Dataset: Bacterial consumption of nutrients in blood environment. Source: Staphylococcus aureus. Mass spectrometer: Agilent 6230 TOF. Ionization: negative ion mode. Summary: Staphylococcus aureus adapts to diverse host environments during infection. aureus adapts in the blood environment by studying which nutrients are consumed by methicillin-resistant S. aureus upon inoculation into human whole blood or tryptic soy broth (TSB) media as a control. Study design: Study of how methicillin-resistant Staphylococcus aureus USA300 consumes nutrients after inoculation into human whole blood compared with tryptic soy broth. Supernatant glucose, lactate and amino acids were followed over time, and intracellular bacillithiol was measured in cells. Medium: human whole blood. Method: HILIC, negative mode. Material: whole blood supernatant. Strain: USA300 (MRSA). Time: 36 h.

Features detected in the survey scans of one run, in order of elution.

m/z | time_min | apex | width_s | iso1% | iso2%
254.732 | 0.86 | 2.0e4 | 13 | - | -
241.909 | 0.86 | 1.9e4 | 4 | - | -
423.072 | 0.86 | 1.5e4 | 8 | - | -
441.091 | 0.86 | 1.2e4 | 6 | - | -
550.243 | 0.86 | 1.1e4 | 8 | - | -
310.922 | 0.86 | 9.9e3 | 8 | - | -
226.760 | 0.86 | 9.5e3 | 9 | - | -
312.848 | 0.86 | 7.4e3 | 4 | - | -
224.761 | 0.87 | 3.8e4 | 17 | - | -
301.767 | 0.87 | 3.0e4 | 13 | - | -
141.915 | 0.87 | 2.3e4 | 10 | - | -
143.911 | 0.87 | 2.3e4 | 10 | - | -
274.069 | 0.87 | 2.3e4 | 6 | - | -
220.768 | 0.87 | 2.2e4 | 22 | - | -
283.922 | 0.87 | 2.2e4 | 8 | - | -
326.919 | 0.87 | 1.8e4 | 9 | - | -
243.908 | 0.87 | 1.7e4 | 7 | - | -
303.765 | 0.87 | 1.7e4 | 12 | - | -
174.903 | 0.87 | 1.6e4 | 9 | - | -
110.966 | 0.87 | 1.5e4 | 10 | - | -
200.959 | 0.87 | 1.5e4 | 8 | - | -
281.923 | 0.87 | 1.2e4 | 7 | - | -
201.998 | 0.87 | 1.2e4 | 6 | - | -
162.987 | 0.87 | 1.2e4 | 7 | - | -
257.870 | 0.87 | 1.1e4 | 7 | - | -
235.986 | 0.87 | 1.0e4 | 6 | - | -
170.943 | 0.87 | 9.0e3 | 5 | - | -
251.783 | 0.87 | 8.8e3 | 11 | - | -
413.072 | 0.87 | 8.0e3 | 7 | - | -
222.889 | 0.87 | 8.0e3 | 6 | - | -
466.306 | 0.87 | 7.7e3 | 8 | - | -
237.764 | 0.87 | 7.4e3 | 5 | - | -
945.608 | 0.87 | 6.5e3 | 5 | - | -
779.403 | 0.89 | 2.5e4 | 6 | 56 | 101
182.822 | 0.89 | 2.4e4 | 8 | - | -
233.931 | 0.89 | 2.0e4 | 6 | - | -
299.770 | 0.89 | 1.7e4 | 13 | - | -
177.900 | 0.89 | 1.7e4 | 9 | - | -
735.452 | 0.89 | 1.6e4 | 7 | 49 | -
184.822 | 0.89 | 1.2e4 | 6 | - | -
210.782 | 0.89 | 1.1e4 | 13 | - | -
235.931 | 0.89 | 1.0e4 | 4 | - | -
158.844 | 0.89 | 9.7e3 | 5 | - | -
245.751 | 0.91 | 3.5e4 | 14 | - | -
259.936 | 0.91 | 2.9e4 | 17 | - | -
92.927 | 0.91 | 1.9e4 | 9 | - | -
617.444 | 0.91 | 1.6e4 | 7 | - | -
94.924 | 0.91 | 1.4e4 | 8 | - | -
182.024 | 0.91 | 8.7e3 | 5 | - | -
246.042 | 0.92 | 3.0e4 | 9 | - | -
202.093 | 0.92 | 2.7e4 | 7 | - | -
244.044 | 0.92 | 2.7e4 | 7 | - | -
174.838 | 0.92 | 1.7e4 | 16 | - | -
116.892 | 0.92 | 1.1e4 | 4 | - | -
164.834 | 0.94 | 3.8e4 | 12 | - | -
240.881 | 0.94 | 2.3e4 | 8 | - | -
651.414 | 0.96 | 4.0e4 | 4 | - | -
603.428 | 0.96 | 3.7e4 | 6 | - | -
212.926 | 0.96 | 2.8e4 | 6 | - | -
158.923 | 0.96 | 1.7e4 | 12 | - | -
617.463 | 0.97 | 4.0e4 | 5 | - | -
445.189 | 0.97 | 3.8e4 | 4 | - | -
587.429 | 0.97 | 3.6e4 | 5 | - | -
571.432 | 0.97 | 3.4e4 | 4 | - | -
298.683 | 0.97 | 3.2e4 | 4 | - | -
429.261 | 0.97 | 3.0e4 | 4 | - | -
907.665 | 0.97 | 2.6e4 | 4 | - | -
241.980 | 0.97 | 2.4e4 | 10 | - | -
921.677 | 0.97 | 2.3e4 | 4 | - | -
638.391 | 0.97 | 2.1e4 | 6 | - | -
905.650 | 0.97 | 2.1e4 | 4 | - | -
661.421 | 0.97 | 1.9e4 | 4 | - | -
314.857 | 0.97 | 1.6e4 | 8 | - | -
213.007 | 0.99 | 3.6e4 | 6 | - | -
122.975 | 0.99 | 3.2e4 | 7 | - | -
182.996 | 0.99 | 2.7e4 | 7 | - | -
171.008 | 0.99 | 2.2e4 | 5 | - | -
211.013 | 0.99 | 1.6e4 | 5 | - | -
282.973 | 1.02 | 1.9e4 | 11 | - | -
178.814 | 1.04 | 3.3e4 | 15 | - | -
266.739 | 1.04 | 3.2e4 | 17 | - | -
268.738 | 1.04 | 3.1e4 | 19 | - | -
579.314 | 1.04 | 3.0e4 | 4 | - | -
176.820 | 1.04 | 2.3e4 | 13 | - | -
180.813 | 1.04 | 1.9e4 | 5 | - | -
234.034 | 1.06 | 2.2e4 | 5 | - | -
556.299 | 1.06 | 1.9e4 | 5 | - | -
159.027 | 1.07 | 3.5e4 | 6 | - | -
182.043 | 1.07 | 3.1e4 | 5 | - | -
915.481 | 1.07 | 2.5e4 | 4 | - | -
115.034 | 1.07 | 1.5e4 | 8 | - | -
493.210 | 1.07 | 1.2e4 | 4 | - | -
645.252 | 1.09 | 3.2e4 | 5 | - | -
220.028 | 1.09 | 1.7e4 | 5 | - | -
145.011 | 1.09 | 1.6e4 | 9 | - | -
256.070 | 1.09 | 1.6e4 | 4 | - | -
383.221 | 1.11 | 3.2e4 | 6 | - | -
281.070 | 1.11 | 2.7e4 | 5 | - | -
409.233 | 1.11 | 2.3e4 | 7 | - | -
199.009 | 1.11 | 1.7e4 | 9 | - | -
389.074 | 1.11 | 1.4e4 | 9 | - | -
1173.076 | 1.11 | 1.4e4 | 5 | - | -
142.981 | 1.11 | 1.2e4 | 5 | - | -
244.907 | 1.11 | 1.2e4 | 5 | - | -
646.256 | 1.12 | 3.5e4 | 6 | 46 | -
1109.047 | 1.12 | 2.2e4 | 10 | 49 | -
1039.059 | 1.12 | 1.9e4 | 6 | - | -
585.023 | 1.12 | 1.8e4 | 4 | - | -
1171.075 | 1.12 | 1.6e4 | 6 | - | -
1195.078 | 1.12 | 1.5e4 | 7 | - | -
1181.076 | 1.12 | 1.5e4 | 6 | - | -
1149.074 | 1.12 | 1.5e4 | 7 | - | -
867.041 | 1.12 | 1.5e4 | 5 | - | -
885.042 | 1.12 | 1.5e4 | 6 | - | -
1141.074 | 1.12 | 1.5e4 | 7 | - | -
1161.073 | 1.12 | 1.5e4 | 7 | - | -
873.041 | 1.12 | 1.4e4 | 5 | - | -
1185.076 | 1.12 | 1.3e4 | 6 | - | -
841.040 | 1.12 | 1.3e4 | 4 | - | -
835.039 | 1.12 | 1.2e4 | 6 | - | -
659.256 | 1.14 | 2.9e4 | 4 | - | -
244.057 | 1.14 | 2.0e4 | 4 | - | -
335.049 | 1.14 | 1.8e4 | 4 | - | -
913.048 | 1.14 | 1.8e4 | 5 | - | -
250.976 | 1.14 | 1.8e4 | 4 | - | -
108.986 | 1.14 | 1.8e4 | 5 | - | -
432.124 | 1.14 | 1.7e4 | 13 | - | -
877.042 | 1.14 | 1.7e4 | 4 | - | -
853.041 | 1.14 | 1.6e4 | 5 | - | -
893.044 | 1.14 | 1.6e4 | 6 | - | -
883.043 | 1.14 | 1.5e4 | 5 | - | -
833.039 | 1.14 | 1.5e4 | 4 | - | -
875.040 | 1.14 | 1.5e4 | 4 | - | -
871.042 | 1.14 | 1.5e4 | 5 | - | -
861.042 | 1.14 | 1.5e4 | 6 | - | -
863.042 | 1.14 | 1.5e4 | 5 | - | -
859.040 | 1.14 | 1.5e4 | 5 | - | -
865.043 | 1.14 | 1.5e4 | 5 | - | -
839.039 | 1.14 | 1.4e4 | 4 | - | -
869.044 | 1.14 | 1.4e4 | 5 | - | -
855.042 | 1.14 | 1.4e4 | 4 | - | -
891.043 | 1.14 | 1.4e4 | 4 | - | -
827.040 | 1.14 | 1.4e4 | 4 | - | -
857.041 | 1.14 | 1.4e4 | 4 | - | -
851.040 | 1.14 | 1.4e4 | 6 | - | -
831.040 | 1.14 | 1.3e4 | 4 | - | -
821.035 | 1.14 | 1.2e4 | 4 | - | -
164.834 | 1.16 | 3.8e4 | 5 | - | -
139.014 | 1.16 | 3.8e4 | 6 | - | -
72.942 | 1.16 | 3.7e4 | 5 | - | -
201.096 | 1.16 | 3.7e4 | 4 | - | -
241.015 | 1.16 | 2.9e4 | 5 | - | -
493.096 | 1.16 | 2.8e4 | 6 | - | -
133.952 | 1.16 | 2.7e4 | 19 | - | -
158.079 | 1.16 | 2.6e4 | 6 | - | -
196.809 | 1.16 | 2.6e4 | 4 | - | -
252.062 | 1.16 | 2.4e4 | 5 | - | -
144.037 | 1.16 | 2.2e4 | 7 | - | -
229.109 | 1.16 | 1.9e4 | 4 | - | -
203.798 | 1.16 | 1.8e4 | 4 | - | -
341.060 | 1.16 | 1.5e4 | 7 | - | -
84.976 | 1.16 | 1.5e4 | 16 | - | -
376.071 | 1.17 | 3.4e4 | 4 | - | -
63.992 | 1.17 | 2.8e4 | 10 | - | -
159.999 | 1.17 | 2.6e4 | 6 | - | -
174.838 | 1.17 | 2.6e4 | 6 | - | -
107.992 | 1.17 | 2.6e4 | 8 | - | -
96.968 | 1.17 | 2.4e4 | 6 | - | -
222.789 | 1.17 | 2.4e4 | 4 | - | -
136.944 | 1.17 | 2.3e4 | 10 | - | -
62.988 | 1.17 | 2.0e4 | 12 | - | -
176.834 | 1.17 | 1.9e4 | 5 | - | -
178.829 | 1.17 | 1.8e4 | 5 | - | -
224.787 | 1.17 | 1.7e4 | 4 | - | -
197.032 | 1.17 | 1.6e4 | 7 | - | -
116.957 | 1.17 | 1.6e4 | 12 | - | -
257.817 | 1.17 | 1.4e4 | 4 | - | -
220.790 | 1.17 | 1.1e4 | 4 | - | -
512.265 | 1.17 | 9.4e3 | 7 | - | -
358.089 | 1.19 | 3.8e4 | 5 | - | -
245.051 | 1.19 | 2.9e4 | 8 | - | -
172.841 | 1.19 | 2.4e4 | 9 | - | -
234.991 | 1.19 | 2.3e4 | 5 | - | -
330.060 | 1.19 | 1.9e4 | 5 | - | -
234.039 | 1.19 | 1.8e4 | 8 | - | -
146.043 | 1.19 | 1.7e4 | 7 | - | -
344.077 | 1.19 | 1.4e4 | 4 | - | -
213.012 | 1.19 | 1.4e4 | 11 | - | -
428.128 | 1.19 | 1.3e4 | 5 | - | -
400.093 | 1.19 | 9.6e3 | 4 | - | -
182.030 | 1.21 | 2.8e4 | 8 | - | -
267.105 | 1.21 | 2.2e4 | 6 | - | -
374.115 | 1.21 | 2.0e4 | 5 | - | -
156.014 | 1.21 | 1.6e4 | 7 | - | -
365.055 | 1.21 | 1.5e4 | 4 | - | -
153.867 | 1.21 | 1.5e4 | 7 | - | -
171.018 | 1.21 | 1.3e4 | 6 | - | -
394.112 | 1.21 | 1.1e4 | 7 | - | -
349.051 | 1.21 | 1.1e4 | 8 | - | -
461.099 | 1.21 | 9.8e3 | 5 | - | -
